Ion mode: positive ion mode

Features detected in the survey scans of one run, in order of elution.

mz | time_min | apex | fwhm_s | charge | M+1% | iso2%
241.979 | 1.71 | 3.3e3 | 7 | - | - | -
160.987 | 1.72 | 1.4e4 | 51 | - | - | -
290.087 | 1.72 | 5.3e3 | 5 | - | - | -
130.016 | 1.72 | 3.8e3 | 26 | - | - | -
169.046 | 1.72 | 3.4e3 | 52 | - | - | -
128.019 | 1.72 | 2.1e4 | 52 | - | - | -
257.975 | 1.72 | 7.2e3 | 2 | - | - | -
126.990 | 1.72 | 4.0e3 | 19 | - | - | -
273.955 | 1.73 | 1.3e4 | 49 | - | - | -
118.123 | 1.73 | 9.7e3 | 48 | - | - | -
185.023 | 1.73 | 6.4e3 | 33 | - | - | -
357.076 | 1.73 | 3.2e3 | 17 | - | - | -
203.034 | 1.74 | 9.1e3 | 48 | - | - | -
79.018 | 1.74 | 7.5e3 | 50 | - | - | -
187.056 | 1.74 | 5.9e3 | 50 | - | - | -
162.008 | 1.74 | 4.6e3 | 24 | - | - | -
231.907 | 1.74 | 4.5e3 | 4 | - | - | -
289.927 | 1.74 | 3.8e3 | 50 | - | - | -
202.014 | 1.74 | 4.0e3 | 24 | - | - | -
257.979 | 1.75 | 7.0e3 | 5 | - | - | -
195.960 | 1.75 | 4.4e3 | 8 | - | - | -
334.027 | 1.76 | 9.9e3 | 3 | 2 | 24 | -
145.002 | 1.76 | 4.3e3 | 29 | - | - | -
134.118 | 1.77 | 1.2e4 | 8 | - | - | -
112.050 | 1.77 | 9.2e3 | 3 | - | - | -
629.100 | 1.77 | 4.6e3 | 3 | - | - | -
375.114 | 1.77 | 1.1e4 | 3 | 1 | 15 | -
262.163 | 1.77 | 4.8e3 | 3 | - | - | -
291.051 | 1.78 | 1.6e4 | 3 | - | - | -
159.028 | 1.78 | 1.1e4 | 3 | - | - | -
123.054 | 1.78 | 9.5e3 | 2 | - | - | -
293.074 | 1.78 | 5.7e3 | 4 | - | - | -
272.936 | 1.78 | 4.3e3 | 1 | - | - | -
348.147 | 1.78 | 4.0e3 | 3 | 2 | 41 | -
231.910 | 1.79 | 4.2e3 | 8 | - | - | -
350.658 | 1.80 | 8.4e3 | 2 | 2 | 31 | -
431.142 | 1.80 | 3.8e3 | 3 | - | - | -
290.944 | 1.81 | 7.1e3 | 4 | - | - | -
439.178 | 1.81 | 5.9e3 | 3 | - | - | -
453.120 | 1.81 | 4.3e3 | 4 | 1 | 27 | -
362.086 | 1.81 | 3.6e3 | 2 | - | - | -
570.324 | 1.82 | 5.5e3 | 2 | 1 | 31 | -
304.641 | 1.82 | 5.0e3 | 3 | 2 | 29 | -
297.107 | 1.82 | 1.6e4 | 3 | - | - | -
412.256 | 1.82 | 1.4e4 | 3 | 1 | 23 | -
285.667 | 1.82 | 1.2e4 | 3 | - | - | -
279.096 | 1.82 | 7.4e3 | 4 | - | - | -
304.636 | 1.82 | 5.0e3 | 3 | - | - | -
206.632 | 1.82 | 3.9e3 | 4 | 2 | 26 | -
246.206 | 1.83 | 3.4e3 | 3 | - | - | -
192.066 | 1.84 | 2.2e4 | 3 | 1 | 10 | -
146.060 | 1.84 | 1.2e4 | 3 | - | - | -
209.092 | 1.84 | 1.1e4 | 3 | 1 | 13 | -
594.300 | 1.84 | 7.3e3 | 3 | 1 | 34 | -
136.075 | 1.84 | 6.4e3 | 2 | - | - | -
174.053 | 1.84 | 4.6e3 | 4 | - | - | -
319.635 | 1.84 | 4.1e3 | 3 | - | - | -
239.966 | 1.85 | 3.7e3 | 9 | - | - | -
321.109 | 1.85 | 1.2e4 | 2 | - | - | -
603.259 | 1.85 | 1.2e4 | 2 | - | - | -
167.013 | 1.85 | 8.5e3 | 52 | - | - | -
351.166 | 1.86 | 8.1e3 | 2 | - | - | -
70.013 | 1.86 | 3.9e3 | 52 | - | - | -
349.714 | 1.86 | 3.4e3 | 3 | - | - | -
467.575 | 1.86 | 4.3e3 | 2 | - | - | -
350.719 | 1.86 | 3.8e3 | 2 | - | - | -
399.190 | 1.86 | 3.5e3 | 3 | - | - | -
334.521 | 1.87 | 2.1e4 | 2 | - | - | -
668.029 | 1.87 | 1.9e4 | 2 | - | - | -
263.354 | 1.87 | 9.1e3 | 2 | - | - | -
280.674 | 1.87 | 6.9e3 | 3 | 2 | 35 | -
383.011 | 1.87 | 6.7e3 | 3 | - | - | -
374.007 | 1.87 | 5.1e3 | 2 | - | - | -
358.209 | 1.87 | 4.6e3 | 2 | - | - | -
257.351 | 1.87 | 4.3e3 | 2 | - | - | -
297.501 | 1.87 | 3.6e3 | 2 | 3 | 49 | -
272.173 | 1.87 | 3.4e3 | 3 | - | - | -
338.049 | 1.87 | 1.2e4 | 2 | 2 | 27 | -
388.009 | 1.87 | 1.1e4 | 2 | - | - | -
346.534 | 1.87 | 8.9e3 | 3 | - | - | -
397.014 | 1.87 | 8.1e3 | 2 | - | - | -
691.064 | 1.87 | 7.5e3 | 1 | 1 | 24 | -
652.062 | 1.87 | 6.6e3 | 3 | - | - | -
330.056 | 1.87 | 6.6e3 | 2 | - | - | -
347.044 | 1.87 | 5.5e3 | 2 | - | - | -
560.340 | 1.87 | 4.8e3 | 2 | - | - | -
325.511 | 1.87 | 4.3e3 | 2 | - | - | -
450.235 | 1.87 | 4.1e3 | 2 | 2 | 50 | -
582.319 | 1.87 | 4.1e3 | 2 | - | - | -
375.553 | 1.87 | 3.8e3 | 2 | - | - | -
247.167 | 1.87 | 3.6e3 | 3 | - | - | -
124.087 | 1.87 | 3.5e3 | 5 | - | - | -
272.169 | 1.87 | 3.4e3 | 3 | - | - | -
413.201 | 1.88 | 7.8e3 | 3 | 1 | 26 | -
324.060 | 1.88 | 7.2e3 | 2 | - | - | -
652.056 | 1.88 | 5.4e3 | 3 | - | - | -
405.011 | 1.88 | 5.3e3 | 2 | 2 | 81 | -
464.078 | 1.88 | 4.8e3 | 3 | - | - | -
574.015 | 1.88 | 4.3e3 | 2 | - | - | -
335.057 | 1.88 | 1.4e4 | 2 | - | - | -
556.000 | 1.88 | 1.2e4 | 2 | 1 | 19 | -
550.118 | 1.88 | 1.2e4 | 2 | 1 | 18 | -
518.055 | 1.88 | 1.0e4 | 2 | - | - | -
354.532 | 1.88 | 8.3e3 | 2 | - | - | -
363.036 | 1.88 | 7.8e3 | 2 | - | - | -
294.537 | 1.88 | 5.7e3 | 2 | - | - | -
420.079 | 1.88 | 5.6e3 | 2 | - | - | -
153.042 | 1.88 | 5.5e3 | 2 | - | - | -
485.284 | 1.88 | 5.0e3 | 2 | - | - | -
458.269 | 1.88 | 4.8e3 | 2 | 1 | 31 | -
396.004 | 1.88 | 4.4e3 | 2 | - | - | -
454.183 | 1.88 | 3.9e3 | 2 | - | - | -
135.030 | 1.88 | 3.6e3 | 2 | - | - | -
483.262 | 1.88 | 3.3e3 | 1 | - | - | -
498.553 | 1.89 | 1.9e4 | 2 | 2 | 45 | -
707.052 | 1.89 | 7.1e3 | 2 | 1 | 30 | -
517.527 | 1.89 | 6.8e3 | 2 | - | - | -
462.006 | 1.89 | 5.3e3 | 1 | - | - | -
490.567 | 1.89 | 5.0e3 | 2 | 2 | 41 | -
263.071 | 1.89 | 2.1e4 | 3 | 1 | 11 | 11
310.176 | 1.89 | 1.5e4 | 7 | 1 | 18 | -
716.390 | 1.89 | 9.0e3 | 1 | 1 | 31 | -
493.294 | 1.89 | 8.7e3 | 2 | 2 | 54 | -
707.044 | 1.89 | 7.2e3 | 3 | 1 | 30 | -
487.572 | 1.89 | 6.7e3 | 2 | 2 | 37 | -
407.239 | 1.89 | 6.6e3 | 3 | 2 | 54 | -
738.372 | 1.89 | 6.2e3 | 2 | 1 | 35 | -
506.549 | 1.89 | 5.1e3 | 2 | 2 | 47 | -
491.199 | 1.89 | 3.2e3 | 2 | - | - | -
486.283 | 1.90 | 1.3e4 | 2 | 2 | 44 | -
487.039 | 1.90 | 8.2e3 | 3 | - | - | -
497.275 | 1.90 | 6.6e3 | 2 | 2 | 47 | -
254.161 | 1.90 | 5.1e3 | 2 | - | - | -
418.229 | 1.90 | 3.7e3 | 2 | - | - | -
479.281 | 1.90 | 3.6e3 | 2 | 2 | 73 | -
654.095 | 1.90 | 2.0e4 | 2 | 1 | 19 | 8
131.049 | 1.90 | 1.5e4 | 2 | 1 | 13 | -
188.068 | 1.90 | 1.2e4 | 3 | 1 | 12 | -
234.062 | 1.90 | 9.5e3 | 2 | - | - | -
245.061 | 1.90 | 7.9e3 | 3 | - | - | -
251.045 | 1.90 | 7.0e3 | 2 | - | - | -
391.095 | 1.90 | 6.0e3 | 2 | - | - | -
692.045 | 1.90 | 5.3e3 | 2 | - | - | -
210.051 | 1.90 | 4.8e3 | 3 | - | - | -
935.118 | 1.90 | 4.8e3 | 2 | - | - | -
352.001 | 1.90 | 3.4e3 | 3 | - | - | -
93.070 | 1.91 | 1.5e4 | 2 | 1 | 12 | -
267.029 | 1.91 | 1.4e4 | 3 | - | - | -
77.039 | 1.91 | 1.4e4 | 2 | - | - | -
572.135 | 1.91 | 1.3e4 | 2 | - | - | -
204.034 | 1.91 | 1.1e4 | 3 | - | - | -
302.001 | 1.91 | 1.1e4 | 3 | - | - | -
333.990 | 1.91 | 9.3e3 | 3 | - | - | -
117.057 | 1.91 | 8.1e3 | 3 | - | - | -
453.064 | 1.91 | 7.1e3 | 2 | - | - | -
534.193 | 1.91 | 6.6e3 | 2 | 1 | 34 | -
467.080 | 1.91 | 4.4e3 | 2 | - | - | -
388.087 | 1.91 | 4.2e3 | 1 | - | - | -
107.049 | 1.91 | 3.5e3 | 3 | - | - | -
247.128 | 1.91 | 7.2e3 | 3 | - | - | -
272.021 | 1.91 | 3.4e3 | 3 | - | - | -
491.584 | 1.92 | 5.9e3 | 2 | 2 | 42 | -
439.595 | 1.92 | 5.1e3 | 1 | - | - | -
629.133 | 1.92 | 4.7e3 | 2 | - | - | -
510.556 | 1.92 | 3.6e3 | 3 | - | - | -
627.356 | 1.92 | 1.1e4 | 1 | 1 | 29 | -
589.139 | 1.92 | 1.0e4 | 2 | 1 | 23 | -
649.337 | 1.92 | 6.8e3 | 2 | - | - | -
281.113 | 1.92 | 5.4e3 | 3 | - | - | -
363.556 | 1.92 | 3.8e3 | 2 | 3 | 54 | -
573.144 | 1.93 | 9.8e3 | 2 | 1 | 25 | 11
306.051 | 1.93 | 9.0e3 | 2 | 2 | 19 | -
314.183 | 1.93 | 8.7e3 | 2 | 2 | 37 | -
462.102 | 1.93 | 6.0e3 | 2 | - | - | -
414.270 | 1.93 | 5.3e3 | 2 | - | - | -
314.047 | 1.93 | 3.8e3 | 2 | - | - | -
499.046 | 1.93 | 3.6e3 | 2 | - | - | -
572.284 | 1.93 | 3.4e3 | 2 | 2 | 59 | -
298.115 | 1.93 | 1.3e4 | 1 | - | - | -
479.289 | 1.93 | 1.2e4 | 2 | 2 | 54 | -
490.284 | 1.93 | 7.4e3 | 2 | 2 | 56 | -
465.274 | 1.93 | 4.1e3 | 2 | - | - | -
329.207 | 1.93 | 4.0e3 | 3 | - | - | -
617.201 | 1.94 | 1.6e4 | 1 | 1 | 24 | -
357.250 | 1.94 | 1.2e4 | 2 | - | - | -
459.064 | 1.94 | 5.6e3 | 2 | - | - | -
179.129 | 1.94 | 5.4e3 | 2 | - | - | -
207.639 | 1.94 | 5.4e3 | 2 | - | - | -
476.263 | 1.94 | 4.1e3 | 2 | - | - | -
943.553 | 1.94 | 3.3e3 | 2 | - | - | -
440.591 | 1.94 | 3.3e3 | 3 | - | - | -
244.165 | 1.94 | 1.5e4 | 2 | - | - | -
308.685 | 1.94 | 8.5e3 | 1 | 2 | 64 | -
494.262 | 1.94 | 6.4e3 | 2 | 2 | 54 | -
322.227 | 1.94 | 4.9e3 | 2 | - | - | -
587.618 | 1.94 | 4.2e3 | 2 | 3 | 74 | -
331.196 | 1.94 | 4.1e3 | 2 | - | - | -
441.217 | 1.94 | 4.0e3 | 1 | 2 | 38 | -
549.279 | 1.94 | 3.8e3 | 2 | - | - | -
581.093 | 1.94 | 3.4e3 | 2 | - | - | -
